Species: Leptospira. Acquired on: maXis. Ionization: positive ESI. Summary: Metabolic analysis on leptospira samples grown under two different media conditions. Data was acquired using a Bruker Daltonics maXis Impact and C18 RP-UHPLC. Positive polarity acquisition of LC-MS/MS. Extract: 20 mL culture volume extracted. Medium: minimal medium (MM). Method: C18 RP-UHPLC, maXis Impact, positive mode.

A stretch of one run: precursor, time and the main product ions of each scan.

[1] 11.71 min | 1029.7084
strong (>30%): 309.2810 1029.7130
medium (5-30%): 265.2560 283.2650 310.2844 1025.7117 1026.2081 1026.7117 1027.2211
weak (<5%): 284.2693 1027.7228

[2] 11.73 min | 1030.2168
strong (>30%): 309.2818 1030.2129
medium (5-30%): 133.0875 265.2521 283.2663 307.2696 310.2835 1026.2137 1026.7126 1027.2155 1028.6995
weak (<5%): 1027.7318

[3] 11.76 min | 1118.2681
strong (>30%): 309.2816 1118.2676
medium (5-30%): 283.2653 310.2846 1114.2671 1114.7667 1115.2775 1115.7812
weak (<5%): 1116.2777

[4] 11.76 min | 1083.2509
strong (>30%): 283.2658 309.2813 1083.2444
medium (5-30%): 133.0875 284.2704 310.2845 1080.7505
weak (<5%): 265.2551 1081.7322

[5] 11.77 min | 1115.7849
strong (>30%): 309.2812
medium (5-30%): 133.0862 283.2648 310.2856 1113.7637 1114.2659 1115.7782

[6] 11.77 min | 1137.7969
strong (>30%): 309.2817
medium (5-30%): 283.2660 310.2845 1135.7733 1136.2758
weak (<5%): 133.0865 1137.7935

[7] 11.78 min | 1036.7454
strong (>30%): 283.2659 309.2818
medium (5-30%): 133.0874 265.2549 284.2708 310.2861
weak (<5%): 307.2657

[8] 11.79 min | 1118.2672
strong (>30%): 309.2815 1118.2657
medium (5-30%): 133.0869 283.2661 310.2854 1114.2625 1114.7632 1115.2767 1115.7853
weak (<5%): 284.2713 1116.2838

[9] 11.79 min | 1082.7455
strong (>30%): 309.2812 1082.7446
medium (5-30%): 283.2665 284.2688 310.2848
weak (<5%): 133.0877 1080.7499

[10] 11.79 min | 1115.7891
strong (>30%): 309.2819
medium (5-30%): 133.0877 283.2658 310.2841 1113.7571 1114.2667 1115.7751

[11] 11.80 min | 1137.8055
strong (>30%): 309.2819
medium (5-30%): 283.2659 310.2846 1135.7688 1136.2799 1137.7953

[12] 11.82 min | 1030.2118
strong (>30%): 309.2817 1030.2157
medium (5-30%): 265.2543 283.2655 284.2684 310.2845 1026.2118 1026.7147 1027.2164 1027.7180 1028.7002
weak (<5%): 133.0877

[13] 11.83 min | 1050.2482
strong (>30%): 309.2820
medium (5-30%): 283.2654 284.2663 310.2853 1047.7240 1048.2238 1048.7249

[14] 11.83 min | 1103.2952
strong (>30%): 283.2652 309.2813
medium (5-30%): 284.2680 310.2847
weak (<5%): 133.0879

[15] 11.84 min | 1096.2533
strong (>30%): 309.2816 1096.2539
medium (5-30%): 283.2673 310.2847 1092.2527 1092.7476 1093.2615 1093.7678
weak (<5%): 1094.2692

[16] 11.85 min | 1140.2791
strong (>30%): 309.2814 1140.2794
medium (5-30%): 283.2644 310.2853 1136.7839 1137.2917 1137.7942 1138.3027
weak (<5%): 133.0865 1136.2799

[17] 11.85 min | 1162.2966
strong (>30%): 309.2812 1162.2928
medium (5-30%): 283.2651 310.2855 1158.7800 1159.3035 1159.8102 1160.3127

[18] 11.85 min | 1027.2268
strong (>30%): 309.2820
medium (5-30%): 283.2653 284.2684 310.2851 1025.7083 1027.2202
weak (<5%): 265.2540 311.2949

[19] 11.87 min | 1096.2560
strong (>30%): 309.2813 1096.2523
medium (5-30%): 283.2657 310.2844 1092.2487 1092.7561 1093.2667 1093.7649 1094.2776
weak (<5%): 265.2556

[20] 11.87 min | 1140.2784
strong (>30%): 309.2815 1140.2799
medium (5-30%): 283.2663 310.2861 1136.7771 1137.2963 1137.7939
weak (<5%): 133.0868 1136.2797

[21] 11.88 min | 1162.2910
strong (>30%): 309.2811 1162.2936
medium (5-30%): 283.2673 310.2848 1159.3104 1159.8030 1160.3248
weak (<5%): 133.0866 1158.7971

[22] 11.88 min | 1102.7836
strong (>30%): 283.2655 309.2811
medium (5-30%): 133.0878 284.2695 310.2855 1102.7758
weak (<5%): 177.1148

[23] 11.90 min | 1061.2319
strong (>30%): 283.2659 309.2809 1061.2323
medium (5-30%): 284.2700 310.2854
weak (<5%): 133.0863

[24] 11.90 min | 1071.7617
strong (>30%): 309.2814
medium (5-30%): 265.2562 283.2649 310.2847 1069.7335 1070.2395 1071.7509

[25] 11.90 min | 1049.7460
strong (>30%): 309.2814
medium (5-30%): 283.2661 310.2838 1047.7235 1048.2247 1049.7391
weak (<5%): 265.2556 284.2680

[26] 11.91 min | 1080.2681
strong (>30%): 283.2655 309.2813
medium (5-30%): 284.2701 310.2852

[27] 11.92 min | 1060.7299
strong (>30%): 283.2659 309.2809 1060.7295
medium (5-30%): 265.2534 284.2676 310.2842
weak (<5%): 133.0877 1058.2396 1058.7462

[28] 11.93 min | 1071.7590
strong (>30%): 309.2814
medium (5-30%): 283.2646 310.2848 1069.7333 1070.2366 1071.7545
weak (<5%): 265.2561

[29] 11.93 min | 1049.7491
strong (>30%): 309.2812
medium (5-30%): 265.2523 283.2649 284.2688 310.2845 1047.7256 1048.2190 1049.7357
weak (<5%): 133.0863 311.2884

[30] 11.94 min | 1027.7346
strong (>30%): 309.2814
medium (5-30%): 265.2548 283.2664 284.2684 310.2849 1025.7075 1026.2090
weak (<5%): 311.2907

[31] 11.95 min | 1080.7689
strong (>30%): 283.2655 309.2809
medium (5-30%): 284.2696 310.2856
weak (<5%): 133.0867

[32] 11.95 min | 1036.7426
strong (>30%): 283.2653 309.2813
medium (5-30%): 265.2540 310.2848
weak (<5%): 89.0608 284.2680

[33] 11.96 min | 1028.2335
strong (>30%): 309.2813
medium (5-30%): 283.2661 284.2679 310.2839 1025.7120 1026.2144 1026.7139
weak (<5%): 265.2536

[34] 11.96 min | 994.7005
strong (>30%): 283.2653 309.2812 994.6891
medium (5-30%): 284.2693 310.2863 992.1958 993.1833
weak (<5%): 133.0857 265.2550

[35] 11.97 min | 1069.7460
strong (>30%): 309.2818
medium (5-30%): 283.2653 310.2852 1069.7372
weak (<5%): 284.2689

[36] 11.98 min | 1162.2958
strong (>30%): 309.2809 1162.2936
medium (5-30%): 283.2649 310.2849 1159.3051 1159.8157 1160.3158
weak (<5%): 133.0875 311.2908 1158.7933

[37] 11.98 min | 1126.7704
strong (>30%): 283.2658 309.2812 1126.7670
medium (5-30%): 284.2699 310.2835 1124.7924
weak (<5%): 133.0863 1124.2880

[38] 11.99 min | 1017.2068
strong (>30%): 283.2655 309.2810 1017.2062
medium (5-30%): 265.2546 284.2678 310.2844 1015.6954
weak (<5%): 133.0870 1014.7212

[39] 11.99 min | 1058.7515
strong (>30%): 283.2652 309.2812
medium (5-30%): 284.2685 310.2845
weak (<5%): 265.2563 1058.7483

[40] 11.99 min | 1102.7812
strong (>30%): 283.2656 309.2813
medium (5-30%): 133.0876 284.2690 310.2842 1102.7750

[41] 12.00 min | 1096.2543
strong (>30%): 309.2812 1096.2510
medium (5-30%): 283.2647 310.2845 1092.2505 1092.7489 1093.2631 1093.7654 1094.2755
weak (<5%): 133.0866

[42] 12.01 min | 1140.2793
strong (>30%): 309.2813 1140.2783
medium (5-30%): 283.2654 310.2836 1136.7765 1137.2942 1137.7926 1138.3008
weak (<5%): 133.0869

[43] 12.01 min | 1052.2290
strong (>30%): 309.2814 1052.2258
medium (5-30%): 283.2652 310.2849 1048.2203 1048.7238 1049.2380 1049.7383 1050.2432 1050.7195

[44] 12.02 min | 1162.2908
strong (>30%): 309.2816 1162.2919
medium (5-30%): 283.2659 310.2849 1159.3099 1159.8109 1160.3149
weak (<5%): 133.0863 1158.7902

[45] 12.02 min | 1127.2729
strong (>30%): 283.2661 309.2813 1127.2716
medium (5-30%): 284.2691 310.2850 1124.7902
weak (<5%): 1124.2877 1125.2928

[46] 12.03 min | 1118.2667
strong (>30%): 309.2812 1118.2660
medium (5-30%): 283.2659 310.2845 1114.2604 1114.7622 1115.2795 1115.7787 1116.2843
weak (<5%): 311.2899

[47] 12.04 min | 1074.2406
strong (>30%): 309.2816 1074.2402
medium (5-30%): 283.2656 310.2848 1070.2375 1070.7367 1071.2533 1071.7598
weak (<5%): 265.2560 1072.2563

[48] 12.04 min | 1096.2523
strong (>30%): 309.2812 1096.2524
medium (5-30%): 283.2656 310.2852 1092.2551 1092.7550 1093.2659 1093.7675
weak (<5%): 265.2538 1094.2656

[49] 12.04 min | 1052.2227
strong (>30%): 309.2810 1052.2258
medium (5-30%): 283.2648 310.2841 1048.2247 1048.7200 1049.2352 1049.7434 1050.7197
weak (<5%): 265.2537 1050.2476

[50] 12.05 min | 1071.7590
strong (>30%): 309.2812
medium (5-30%): 283.2652 310.2841 1069.7355 1070.2372 1071.7535
weak (<5%): 133.0865

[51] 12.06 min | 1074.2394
strong (>30%): 309.2811 1074.2395
medium (5-30%): 265.2544 283.2653 310.2849 1070.2357 1070.7395 1071.2474 1071.7546
weak (<5%): 1072.2573

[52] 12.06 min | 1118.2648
strong (>30%): 309.2811 1118.2655
medium (5-30%): 283.2654 310.2848 1114.7616 1115.2773 1115.7858 1116.2853
weak (<5%): 265.2543 1114.2610

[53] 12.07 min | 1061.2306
strong (>30%): 283.2657 309.2811 1061.2297
medium (5-30%): 284.2693 310.2843 1058.7507 1059.2461
weak (<5%): 133.0870 311.2909 1058.2499

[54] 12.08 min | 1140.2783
strong (>30%): 309.2811 1140.2791
medium (5-30%): 283.2654 310.2845 1137.2957 1137.7971 1138.2998
weak (<5%): 133.0874 265.2548 1136.7803

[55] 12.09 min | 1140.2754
strong (>30%): 309.2811 1140.2793
medium (5-30%): 283.2658 310.2848 1137.2960 1137.7998 1138.2987
weak (<5%): 133.0866 265.2538 1136.7806

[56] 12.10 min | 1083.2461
strong (>30%): 283.2655 309.2813 1083.2450
medium (5-30%): 284.2693 310.2848 1080.2637 1080.7637
weak (<5%): 133.0869 1081.2626

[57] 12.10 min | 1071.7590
strong (>30%): 309.2813
medium (5-30%): 283.2654 310.2843 1069.7361 1070.2369 1071.7555
weak (<5%): 133.0869 265.2543

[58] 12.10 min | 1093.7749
strong (>30%): 309.2814
medium (5-30%): 283.2655 310.2848 1091.7466 1092.2511 1093.7715
weak (<5%): 133.0869 265.2545

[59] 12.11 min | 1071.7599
strong (>30%): 309.2815
medium (5-30%): 283.2655 310.2847 1069.7344 1070.2377 1071.7565
weak (<5%): 265.2551

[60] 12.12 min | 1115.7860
strong (>30%): 309.2813
medium (5-30%): 283.2664 310.2845 1113.7631 1114.2632 1115.7849
